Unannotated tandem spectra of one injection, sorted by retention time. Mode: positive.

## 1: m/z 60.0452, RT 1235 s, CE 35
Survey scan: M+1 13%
mzs = [60.0452, 60.0816]
intensities = [1000, 11]

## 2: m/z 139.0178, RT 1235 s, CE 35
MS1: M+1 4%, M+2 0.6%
mzs = [56.9656, 61.8985, 63.9197, 97.9919, 111.0921, 116.0023, 134.0127]
intensities = [1000, 76, 73, 200, 88, 187, 245]

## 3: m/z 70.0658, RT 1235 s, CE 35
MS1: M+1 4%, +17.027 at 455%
mzs = [53.0394, 68.0502, 70.0659]
intensities = [90, 23, 1000]

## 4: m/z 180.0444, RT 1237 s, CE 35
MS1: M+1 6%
mzs = [56.9656, 97.9918, 116.0022, 116.1490, 134.0126, 152.0231, 156.9870, 157.0287, 174.9849, 174.9977]
intensities = [323, 155, 421, 20, 1000, 265, 370, 107, 542, 113]

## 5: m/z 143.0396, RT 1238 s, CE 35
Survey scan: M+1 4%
mzs = [58.9260, 72.0817, 78.9979, 95.0497, 97.0081, 100.1125, 120.0239, 138.0344, 143.0396]
intensities = [20, 21, 23, 41, 221, 35, 1000, 145, 67]

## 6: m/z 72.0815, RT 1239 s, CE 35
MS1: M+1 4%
mzs = [55.0551, 56.0503, 57.0581, 72.0815]
intensities = [201, 6, 74, 1000]

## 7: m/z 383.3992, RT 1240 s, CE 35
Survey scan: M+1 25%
mzs = [51.9691, 68.9064, 74.9174, 128.9538, 193.1340, 214.1527, 214.1656, 221.7552, 254.0305, 265.2502, 282.9345, 298.7325, 301.9991, 316.3824]
intensities = [62, 61, 71, 88, 96, 247, 1000, 73, 75, 81, 90, 79, 207, 86]

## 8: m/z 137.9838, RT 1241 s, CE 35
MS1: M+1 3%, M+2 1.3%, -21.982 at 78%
mzs = [79.0944, 95.0609, 96.9581, 114.9680]
intensities = [672, 994, 1000, 750]

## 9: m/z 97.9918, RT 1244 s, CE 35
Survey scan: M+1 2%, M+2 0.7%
mzs = [56.9656]
intensities = [1000]

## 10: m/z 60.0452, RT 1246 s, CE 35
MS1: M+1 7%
mzs = [60.0452, 60.0815]
intensities = [1000, 12]

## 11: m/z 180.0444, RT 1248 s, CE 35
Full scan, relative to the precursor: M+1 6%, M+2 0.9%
mzs = [56.9656, 97.9919, 103.0832, 116.0022, 134.0126, 135.0274, 138.0551, 139.0180, 143.1154, 152.0231, 156.9869, 157.0285, 174.9849, 174.9982, 175.0394]
intensities = [338, 177, 22, 487, 1000, 22, 20, 25, 21, 280, 466, 123, 686, 151, 32]

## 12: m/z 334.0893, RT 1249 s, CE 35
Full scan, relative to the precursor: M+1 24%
mzs = [68.9057, 68.9677, 68.9730, 74.9645, 101.9778, 128.9536, 147.1186, 158.8447, 216.9850, 222.9121, 246.0119, 270.0474, 286.0418, 288.0578, 292.9033, 301.9970, 304.0516, 306.0681, 310.9150, 311.0738, 324.0788, 329.0851]
intensities = [38, 43, 35, 42, 39, 99, 36, 40, 51, 48, 44, 70, 98, 1000, 146, 52, 61, 829, 518, 98, 49, 63]

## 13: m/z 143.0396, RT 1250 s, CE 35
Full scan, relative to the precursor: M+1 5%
mzs = [53.0394, 60.9584, 70.0527, 78.9977, 81.1071, 95.0496, 97.0081, 100.1124, 102.0136, 105.0453, 106.1035, 120.0239, 137.8489, 138.0346, 143.0396]
intensities = [24, 29, 20, 39, 22, 57, 224, 43, 38, 24, 20, 1000, 23, 115, 56]

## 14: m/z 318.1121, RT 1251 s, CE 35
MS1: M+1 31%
mzs = [72.0169, 76.8728, 78.8746, 227.0396, 230.2520, 248.0441, 254.0339, 268.9462, 270.0651, 290.0905, 292.8640, 292.9229, 294.9207, 294.9367, 295.0964, 313.1067]
intensities = [126, 113, 108, 163, 113, 509, 380, 211, 133, 739, 122, 278, 200, 730, 906, 1000]

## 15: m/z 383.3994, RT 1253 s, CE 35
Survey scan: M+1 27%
mzs = [80.0514, 116.9411, 160.0611, 167.9646, 285.9043, 290.9270]
intensities = [747, 633, 635, 644, 714, 1000]

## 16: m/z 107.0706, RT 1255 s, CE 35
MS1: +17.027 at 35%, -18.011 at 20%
mzs = [50.4440, 54.6670, 59.1946, 68.8708, 80.6480, 91.0549, 93.6033]
intensities = [592, 637, 688, 617, 801, 1000, 678]

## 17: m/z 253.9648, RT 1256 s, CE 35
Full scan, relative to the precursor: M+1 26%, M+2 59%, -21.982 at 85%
mzs = [112.9242, 117.0986, 128.9535, 158.0023, 212.9385, 227.0395, 230.9505, 248.9401, 248.9530, 253.9641]
intensities = [91, 92, 302, 95, 1000, 111, 878, 158, 968, 137]

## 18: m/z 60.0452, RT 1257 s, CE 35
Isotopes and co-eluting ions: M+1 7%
mzs = [60.0452, 60.0816]
intensities = [1000, 10]

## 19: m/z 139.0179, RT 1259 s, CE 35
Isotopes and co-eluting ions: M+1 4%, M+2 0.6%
mzs = [56.9656, 81.9889, 94.9774, 97.9772, 97.9920, 111.0922, 116.0022, 134.0126]
intensities = [1000, 83, 78, 79, 170, 79, 155, 178]

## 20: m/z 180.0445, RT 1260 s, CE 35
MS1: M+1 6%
mzs = [56.9656, 71.9096, 97.9919, 116.0022, 134.0127, 139.0181, 152.0232, 156.9871, 157.0287, 174.9850, 174.9978, 175.0395]
intensities = [283, 22, 161, 406, 1000, 27, 248, 365, 115, 547, 105, 22]

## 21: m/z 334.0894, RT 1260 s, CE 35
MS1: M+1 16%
mzs = [50.9374, 60.8882, 61.9867, 128.9536, 198.9515, 216.9844, 222.9116, 224.8422, 270.0471, 286.0424, 288.0575, 288.9327, 292.9034, 304.0528, 306.0681, 310.9151, 311.0431, 311.0737, 328.9247, 329.0835]
intensities = [44, 44, 39, 148, 41, 54, 47, 66, 72, 126, 1000, 62, 96, 148, 818, 571, 52, 140, 65, 51]

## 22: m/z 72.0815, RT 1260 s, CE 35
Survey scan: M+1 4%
mzs = [55.0551, 56.0503, 57.0581, 72.0815]
intensities = [203, 6, 71, 1000]

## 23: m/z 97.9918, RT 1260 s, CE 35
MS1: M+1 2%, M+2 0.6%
mzs = [56.9656]
intensities = [1000]

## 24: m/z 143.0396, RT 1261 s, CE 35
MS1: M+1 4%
mzs = [78.9977, 82.9175, 95.0498, 97.0081, 100.1125, 102.0137, 120.0239, 138.0056, 138.0341, 143.0396]
intensities = [27, 20, 40, 193, 59, 31, 1000, 27, 95, 52]

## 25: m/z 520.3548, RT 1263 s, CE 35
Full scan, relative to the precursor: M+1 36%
mzs = [147.0832, 154.8479, 184.1482, 205.9883, 216.0882, 216.1010, 251.0466, 292.3153, 299.0780, 307.1090, 318.0156, 335.9656, 363.1717, 419.2360, 431.1579, 473.2057, 475.2974]
intensities = [132, 146, 141, 153, 396, 1000, 396, 138, 144, 335, 153, 147, 505, 262, 154, 148, 341]

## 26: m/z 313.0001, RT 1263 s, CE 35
mzs = [66.0618, 91.0548, 128.9539, 134.0236, 149.0237, 152.1938, 152.9089, 193.1337, 222.9119, 227.0526, 242.1985, 252.3098, 286.9065, 286.9246, 304.8578, 304.9172]
intensities = [115, 1000, 230, 109, 460, 105, 110, 179, 200, 152, 111, 118, 519, 212, 193, 369]

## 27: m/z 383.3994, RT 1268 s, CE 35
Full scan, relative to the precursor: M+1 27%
mzs = [73.0411, 76.9056, 102.9039, 190.9308, 193.1349, 213.1966, 227.0409, 336.6843, 347.9053]
intensities = [919, 815, 693, 732, 1000, 887, 878, 890, 828]

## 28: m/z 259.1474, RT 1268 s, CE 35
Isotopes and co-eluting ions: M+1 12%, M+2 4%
mzs = [53.0129, 57.0159, 64.0623, 77.9293, 79.8931, 93.9511, 144.9277, 212.9530, 212.9885, 217.1586, 227.0253, 230.9330, 230.9446, 230.9619, 235.9926, 236.0045, 241.1585, 248.9440, 250.9483]
intensities = [387, 328, 347, 407, 418, 409, 481, 552, 659, 526, 400, 1000, 541, 364, 392, 444, 410, 735, 551]

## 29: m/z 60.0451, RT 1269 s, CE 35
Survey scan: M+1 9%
mzs = [60.0452, 60.0816]
intensities = [1000, 12]

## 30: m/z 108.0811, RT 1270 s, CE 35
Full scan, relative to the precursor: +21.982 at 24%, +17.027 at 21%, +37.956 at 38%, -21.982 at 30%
mzs = [62.5673, 65.1350, 65.6122, 71.4192, 84.7626, 93.2421, 108.0812]
intensities = [24, 22, 26, 22, 23, 25, 1000]

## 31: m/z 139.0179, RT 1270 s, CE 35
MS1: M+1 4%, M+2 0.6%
mzs = [56.9656, 78.0158, 78.0852, 90.0815, 97.9919, 116.0022, 129.0209, 134.0125]
intensities = [1000, 111, 100, 96, 206, 251, 96, 203]

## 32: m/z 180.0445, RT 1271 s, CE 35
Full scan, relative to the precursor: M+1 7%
mzs = [56.9656, 97.9919, 108.0819, 116.0022, 134.0126, 138.0551, 152.0231, 152.1069, 156.9870, 157.0289, 174.9849, 174.9979]
intensities = [325, 157, 21, 457, 1000, 22, 277, 20, 343, 82, 504, 101]

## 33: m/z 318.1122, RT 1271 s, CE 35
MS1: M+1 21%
mzs = [66.0372, 98.0281, 118.0032, 134.0664, 172.8846, 206.9336, 217.1938, 217.2067, 219.0172, 248.0442, 254.0332, 268.9465, 270.0647, 272.0436, 272.0804, 278.2222, 288.0754, 290.0902, 292.8624, 292.9240, 294.9362, 295.0960, 313.1067, 318.1132]
intensities = [90, 112, 99, 105, 106, 125, 201, 553, 159, 404, 180, 119, 182, 226, 173, 112, 233, 646, 140, 155, 307, 721, 1000, 100]

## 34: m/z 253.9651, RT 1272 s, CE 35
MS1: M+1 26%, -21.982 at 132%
mzs = [53.9648, 64.9693, 72.8831, 77.9277, 87.9191, 121.9662, 128.9538, 191.2083, 212.9385, 230.9307, 230.9509, 248.9404, 248.9535, 250.9722]
intensities = [72, 69, 75, 101, 82, 78, 158, 84, 1000, 80, 728, 118, 603, 76]

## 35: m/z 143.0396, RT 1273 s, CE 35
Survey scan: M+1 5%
mzs = [60.9586, 65.9042, 95.0495, 97.0080, 100.1125, 102.0133, 105.0449, 120.0238, 138.0343, 143.0396]
intensities = [23, 21, 48, 169, 62, 24, 27, 1000, 101, 46]

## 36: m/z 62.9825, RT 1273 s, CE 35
mzs = [50.3476, 53.2155, 55.1315, 56.9189, 58.6896, 62.9825]
intensities = [76, 75, 86, 89, 92, 1000]

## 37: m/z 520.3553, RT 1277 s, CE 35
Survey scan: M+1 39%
mzs = [98.0339, 107.9323, 108.9194, 219.0309, 251.0469, 277.9435, 307.1089, 363.1724, 419.2339, 475.2981]
intensities = [203, 173, 235, 1000, 372, 244, 497, 450, 376, 356]

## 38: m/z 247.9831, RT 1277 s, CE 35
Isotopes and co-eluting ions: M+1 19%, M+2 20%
mzs = [52.0013, 67.0117, 128.9062, 128.9538, 136.1546, 136.9503, 149.1574, 154.9982, 162.8028, 162.9292, 173.0089, 178.0140, 189.1645, 194.9158, 196.0252, 206.9338, 214.8044, 215.7771, 215.7903, 224.9446]
intensities = [69, 79, 71, 268, 78, 86, 76, 975, 73, 103, 445, 811, 93, 76, 125, 602, 84, 394, 368, 1000]

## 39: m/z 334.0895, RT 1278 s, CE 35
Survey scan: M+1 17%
mzs = [50.9114, 67.9413, 128.9536, 138.0995, 183.0129, 183.2029, 222.9114, 227.0574, 259.7314, 270.0473, 286.0415, 288.0576, 292.9034, 304.0526, 306.0681, 310.9149, 311.0731, 329.0853]
intensities = [30, 38, 107, 39, 33, 32, 48, 46, 36, 69, 86, 1000, 76, 106, 889, 522, 69, 73]

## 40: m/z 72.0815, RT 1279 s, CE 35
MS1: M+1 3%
mzs = [55.0550, 56.0503, 57.0581, 72.0815]
intensities = [219, 8, 80, 1000]

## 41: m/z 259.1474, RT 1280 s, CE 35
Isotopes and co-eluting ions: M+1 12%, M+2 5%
mzs = [51.9200, 79.9000, 86.8759, 89.0687, 105.9259, 113.9519, 212.9895, 213.1637, 217.1594, 230.9326, 230.9643, 236.0061, 248.9438, 250.9483]
intensities = [546, 473, 478, 414, 495, 444, 653, 493, 534, 1000, 465, 694, 981, 495]

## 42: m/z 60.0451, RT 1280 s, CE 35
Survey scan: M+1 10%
mzs = [60.0452, 60.0815]
intensities = [1000, 11]

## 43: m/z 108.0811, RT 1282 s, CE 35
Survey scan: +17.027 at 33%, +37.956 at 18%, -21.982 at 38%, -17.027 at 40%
mzs = [50.9715, 85.9971, 108.0812]
intensities = [21, 23, 1000]

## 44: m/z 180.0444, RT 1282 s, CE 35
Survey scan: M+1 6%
mzs = [56.9656, 97.9918, 116.0022, 134.0126, 139.0180, 152.0233, 156.9870, 157.0285, 174.9850, 174.9979, 175.0388]
intensities = [292, 167, 362, 1000, 31, 216, 363, 110, 526, 126, 26]

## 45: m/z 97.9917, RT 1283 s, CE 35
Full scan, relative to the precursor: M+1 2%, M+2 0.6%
mzs = [56.9656]
intensities = [1000]

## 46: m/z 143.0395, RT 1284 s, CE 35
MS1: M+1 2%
mzs = [78.9978, 95.0497, 97.0081, 100.1125, 102.0140, 120.0238, 138.0343, 143.0397]
intensities = [37, 43, 212, 47, 21, 1000, 161, 44]

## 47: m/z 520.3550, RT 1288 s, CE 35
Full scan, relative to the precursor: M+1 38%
mzs = [56.0269, 77.9669, 94.0315, 118.1286, 206.8988, 215.1055, 215.1183, 251.0464, 325.1224, 363.1710, 367.8108, 475.2972]
intensities = [96, 152, 100, 96, 101, 345, 1000, 297, 111, 153, 112, 139]

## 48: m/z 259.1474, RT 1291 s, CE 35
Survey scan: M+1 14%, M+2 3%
mzs = [74.0306, 75.1102, 134.1672, 155.0793, 160.8082, 171.0365, 212.9532, 212.9762, 212.9888, 217.1595, 230.9326, 230.9638, 236.0057, 250.9481, 254.9577]
intensities = [345, 399, 448, 398, 348, 418, 530, 401, 1000, 480, 427, 628, 553, 434, 411]

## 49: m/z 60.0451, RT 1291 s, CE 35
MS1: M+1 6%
mzs = [60.0452, 60.0816]
intensities = [1000, 11]

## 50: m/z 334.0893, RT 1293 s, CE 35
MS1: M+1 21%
mzs = [56.9655, 64.0107, 79.0239, 114.0966, 128.9536, 151.0293, 155.0272, 197.1884, 204.9004, 222.9116, 227.0329, 244.1924, 270.0476, 284.9233, 286.0420, 288.0576, 292.9037, 304.0526, 306.0681, 310.9149, 311.0427, 311.0739, 314.0156, 328.9277, 329.0834]
intensities = [40, 44, 37, 40, 141, 30, 34, 33, 35, 50, 32, 43, 42, 77, 131, 1000, 81, 81, 807, 639, 40, 103, 40, 41, 61]

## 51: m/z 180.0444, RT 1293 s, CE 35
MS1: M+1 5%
mzs = [56.9656, 68.8977, 97.9918, 116.0022, 134.0126, 139.0178, 152.0232, 156.9339, 156.9870, 157.0285, 174.9849, 174.9976]
intensities = [260, 22, 130, 454, 1000, 43, 273, 28, 426, 104, 618, 105]

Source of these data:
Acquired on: Q Exactive
Treatment: 13C7,15N-labelled homarine
Setting: Puget Sound seawater, 8 m depth, summer
Method: HILIC positive mode DDA
Time: 12 hours
Dose: 90 nM
Material: marine particulate matter on filter
Latitude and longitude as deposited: 48.15 N, 123.01 W
Project: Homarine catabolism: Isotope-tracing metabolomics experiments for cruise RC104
